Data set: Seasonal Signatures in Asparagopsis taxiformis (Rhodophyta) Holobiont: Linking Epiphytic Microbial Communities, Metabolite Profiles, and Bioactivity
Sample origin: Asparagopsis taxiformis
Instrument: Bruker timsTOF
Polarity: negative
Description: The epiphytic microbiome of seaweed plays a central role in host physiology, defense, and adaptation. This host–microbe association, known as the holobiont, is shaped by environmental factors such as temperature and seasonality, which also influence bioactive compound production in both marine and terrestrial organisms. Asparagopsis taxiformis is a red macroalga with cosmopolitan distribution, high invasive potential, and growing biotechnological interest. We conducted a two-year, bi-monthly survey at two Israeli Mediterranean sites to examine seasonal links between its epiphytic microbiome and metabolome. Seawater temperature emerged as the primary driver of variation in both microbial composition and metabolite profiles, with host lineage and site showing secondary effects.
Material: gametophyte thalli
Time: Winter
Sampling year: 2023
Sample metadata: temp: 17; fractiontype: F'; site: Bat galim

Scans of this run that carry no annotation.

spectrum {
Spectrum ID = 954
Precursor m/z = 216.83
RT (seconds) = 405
ProductMz,rel. int.
172.84,100
}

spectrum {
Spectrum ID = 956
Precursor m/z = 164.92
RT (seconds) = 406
ProductMz,rel. int.
120.91,100
}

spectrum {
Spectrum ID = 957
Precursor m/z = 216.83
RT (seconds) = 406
ProductMz,rel. int.
172.84,100
}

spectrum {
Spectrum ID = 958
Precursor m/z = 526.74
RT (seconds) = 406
ProductMz,rel. int.
126.91,100
158.84,13
170.85,23
172.84,17
211.20,13
214.84,18
216.84,21
276.82,16
}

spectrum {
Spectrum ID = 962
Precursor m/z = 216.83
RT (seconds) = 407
ProductMz,rel. int.
172.84,100
}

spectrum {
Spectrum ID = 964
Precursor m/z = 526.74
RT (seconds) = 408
ProductMz,rel. int.
126.91,100
166.91,15
170.84,20
172.84,73
174.84,14
216.83,42
}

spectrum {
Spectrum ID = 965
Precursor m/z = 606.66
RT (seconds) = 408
ProductMz,rel. int.
126.91,100
174.84,59
}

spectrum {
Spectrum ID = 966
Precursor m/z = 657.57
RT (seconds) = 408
ProductMz,rel. int.
126.90,100
250.76,62
252.75,42
327.89,12
332.74,11
405.80,12
499.73,27
}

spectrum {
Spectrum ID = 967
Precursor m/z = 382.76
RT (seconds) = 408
ProductMz,rel. int.
164.92,19
170.85,44
172.84,100
174.84,19
214.84,9
216.83,31
}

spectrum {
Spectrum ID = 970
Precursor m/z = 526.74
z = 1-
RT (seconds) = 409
ProductMz,rel. int.
126.91,100
170.85,54
172.84,54
214.83,20
216.83,51
218.83,27
}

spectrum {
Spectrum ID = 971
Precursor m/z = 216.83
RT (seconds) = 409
ProductMz,rel. int.
172.84,100
}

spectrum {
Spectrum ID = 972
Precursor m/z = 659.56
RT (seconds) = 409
ProductMz,rel. int.
126.91,26
216.83,7
248.76,10
250.76,63
252.75,100
254.75,22
405.80,7
417.81,8
419.80,14
497.74,9
499.73,17
}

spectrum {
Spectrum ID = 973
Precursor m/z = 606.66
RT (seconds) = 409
ProductMz,rel. int.
126.91,100
}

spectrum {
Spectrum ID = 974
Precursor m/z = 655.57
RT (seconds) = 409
ProductMz,rel. int.
104.19,5
126.91,100
248.76,18
250.75,28
252.75,12
325.90,6
497.73,14
}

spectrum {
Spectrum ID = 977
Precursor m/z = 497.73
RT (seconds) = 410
ProductMz,rel. int.
126.91,100
378.88,92
}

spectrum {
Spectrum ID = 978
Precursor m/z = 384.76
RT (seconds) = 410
ProductMz,rel. int.
164.91,10
166.92,11
172.84,100
174.84,85
216.83,35
}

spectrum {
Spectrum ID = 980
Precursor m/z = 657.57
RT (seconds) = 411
ProductMz,rel. int.
126.91,100
240.83,19
248.76,27
250.75,89
252.75,71
403.81,18
405.80,12
495.73,12
497.73,44
498.73,11
499.73,15
}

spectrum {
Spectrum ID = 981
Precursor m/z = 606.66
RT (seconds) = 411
ProductMz,rel. int.
126.90,100
}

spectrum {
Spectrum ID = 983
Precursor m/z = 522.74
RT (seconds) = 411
ProductMz,rel. int.
170.85,100
}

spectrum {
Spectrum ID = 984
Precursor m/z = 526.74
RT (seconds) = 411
ProductMz,rel. int.
126.91,100
166.92,25
172.84,58
214.84,23
216.83,37
}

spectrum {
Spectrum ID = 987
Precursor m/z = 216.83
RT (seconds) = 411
ProductMz,rel. int.
126.91,100
172.84,96
174.84,73
}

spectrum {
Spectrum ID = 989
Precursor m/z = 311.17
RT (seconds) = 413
ProductMz,rel. int.
311.17,100
}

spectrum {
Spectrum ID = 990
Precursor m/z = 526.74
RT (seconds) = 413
ProductMz,rel. int.
126.90,45
172.84,35
214.84,60
216.83,100
}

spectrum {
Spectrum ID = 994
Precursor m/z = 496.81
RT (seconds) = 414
ProductMz,rel. int.
280.93,100
290.97,66
416.87,86
}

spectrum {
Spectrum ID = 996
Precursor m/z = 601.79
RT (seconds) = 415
ProductMz,rel. int.
116.93,57
126.91,100
252.75,44
444.64,29
}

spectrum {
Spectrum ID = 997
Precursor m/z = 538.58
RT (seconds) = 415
ProductMz,rel. int.
126.90,60
172.84,45
214.83,100
}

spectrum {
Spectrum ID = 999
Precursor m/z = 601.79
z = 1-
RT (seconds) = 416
ProductMz,rel. int.
126.91,100
252.75,86
358.92,47
}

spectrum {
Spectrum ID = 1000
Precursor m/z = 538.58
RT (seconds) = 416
ProductMz,rel. int.
114.99,62
170.84,100
}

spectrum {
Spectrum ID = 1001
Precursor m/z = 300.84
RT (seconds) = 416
ProductMz,rel. int.
237.99,100
}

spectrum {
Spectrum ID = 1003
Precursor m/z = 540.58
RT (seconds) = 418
ProductMz,rel. int.
126.91,86
130.04,53
164.92,69
170.84,71
170.85,97
172.84,59
214.84,100
216.83,90
}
